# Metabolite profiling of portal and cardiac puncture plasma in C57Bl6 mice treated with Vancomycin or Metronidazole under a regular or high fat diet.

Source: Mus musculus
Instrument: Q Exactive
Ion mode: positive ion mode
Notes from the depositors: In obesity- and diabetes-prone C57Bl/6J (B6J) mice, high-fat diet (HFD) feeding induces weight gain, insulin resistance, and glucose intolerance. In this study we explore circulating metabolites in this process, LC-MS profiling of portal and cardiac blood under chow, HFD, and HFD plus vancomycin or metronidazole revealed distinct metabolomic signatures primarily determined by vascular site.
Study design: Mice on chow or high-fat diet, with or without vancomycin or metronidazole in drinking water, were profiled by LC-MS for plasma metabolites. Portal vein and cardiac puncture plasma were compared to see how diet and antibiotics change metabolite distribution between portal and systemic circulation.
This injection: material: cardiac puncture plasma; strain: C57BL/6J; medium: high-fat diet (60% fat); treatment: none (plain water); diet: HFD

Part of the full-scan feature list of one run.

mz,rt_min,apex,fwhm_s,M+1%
273.252,2.32,7.5e5,2,16
175.147,2.32,5.5e5,2,17
265.080,2.32,5.0e5,2,-
211.132,2.32,4.8e5,3,-
191.127,2.32,3.2e5,3,-
303.178,2.32,3.2e5,3,-
328.318,2.32,3.1e5,2,-
204.076,2.32,3.0e5,3,-
466.407,2.32,2.7e5,2,-
345.142,2.32,2.7e5,2,-
540.231,2.32,2.5e5,2,39
348.272,2.32,1.9e5,2,-
205.106,2.32,1.9e5,4,-
226.179,2.32,2.7e6,2,16
285.129,2.32,1.7e6,3,13
153.090,2.32,1.4e6,3,11
248.148,2.32,1.4e6,6,13
224.184,2.32,8.5e5,3,13
363.217,2.32,7.3e5,8,21
105.090,2.32,7.0e5,3,-
87.080,2.32,5.9e5,3,-
217.161,2.32,5.7e5,4,-
131.106,2.32,5.6e5,3,-
559.170,2.32,5.2e5,2,30
197.153,2.32,4.9e5,2,-
209.116,2.32,4.5e5,6,-
377.168,2.32,4.5e5,2,22
166.085,2.32,4.0e5,2,-
300.287,2.32,3.9e5,2,-
326.303,2.32,3.6e5,2,-
179.142,2.32,3.5e5,2,-
73.064,2.32,3.1e5,3,-
386.226,2.32,2.5e5,2,-
358.109,2.32,2.5e5,2,-
161.132,2.32,2.4e5,2,-
253.103,2.32,2.4e5,4,-
149.095,2.32,2.4e5,7,-
154.085,2.32,1.9e5,3,-
195.101,2.33,1.9e6,6,11
246.058,2.33,1.1e6,2,9
308.204,2.33,9.5e5,5,-
200.164,2.33,5.1e5,3,-
438.376,2.33,4.2e5,3,32
346.146,2.33,4.0e5,2,-
224.090,2.33,1.8e5,3,-
177.090,2.33,1.6e6,5,11
279.091,2.33,6.8e5,2,18
452.392,2.33,3.8e5,2,30
218.153,2.33,2.0e5,2,-
272.257,2.33,1.8e5,2,-
230.174,2.33,6.9e5,3,24
212.163,2.33,5.9e5,3,15
157.043,2.33,4.0e5,4,-
182.019,2.33,2.4e5,3,-
145.060,2.33,2.3e5,3,-
252.215,2.33,1.9e5,3,-
253.053,2.34,5.9e5,3,-
276.179,2.34,1.1e6,5,13
232.068,2.34,6.2e5,3,-
424.360,2.34,5.3e5,3,30
370.059,2.34,4.5e5,2,20
189.063,2.34,2.6e5,4,-
249.132,2.34,1.8e5,3,-
139.075,2.35,8.4e5,4,9
233.075,2.35,4.5e5,4,-
249.031,2.35,4.2e5,2,-
159.101,2.35,2.6e5,4,-
276.128,2.35,1.9e5,3,-
244.225,2.35,3.7e5,3,20
186.148,2.36,3.8e5,8,-
171.050,2.36,2.5e5,7,-
342.064,2.36,1.2e6,4,16
191.106,2.36,5.5e5,4,16
198.148,2.36,4.9e5,5,-
149.026,2.36,4.3e5,6,-
210.111,2.36,2.4e5,5,-
274.076,2.37,1.7e6,6,9
216.158,2.37,9.3e5,7,-
369.349,2.37,8.6e5,32,-
242.173,2.37,4.1e5,4,17
74.096,2.37,7.9e5,60,6
128.045,2.37,4.3e5,8,-
173.070,2.37,1.9e5,3,-
302.230,2.38,5.3e5,4,19
361.137,2.39,1.2e6,9,20
212.091,2.39,2.4e5,10,-
174.050,2.40,7.0e5,9,6
394.220,2.41,2.1e6,5,24
172.132,2.41,1.5e6,6,10
203.076,2.41,7.5e5,8,-
171.148,2.41,7.3e5,120,9
202.143,2.41,5.6e5,9,25
287.185,2.41,2.2e5,8,-
219.021,2.43,4.3e5,4,15
288.215,2.44,1.0e6,6,16
184.132,2.44,5.3e5,8,-
190.085,2.44,2.3e5,5,-
185.116,2.44,2.3e5,14,-
137.070,2.44,1.9e5,5,-
173.164,2.47,2.6e5,5,-
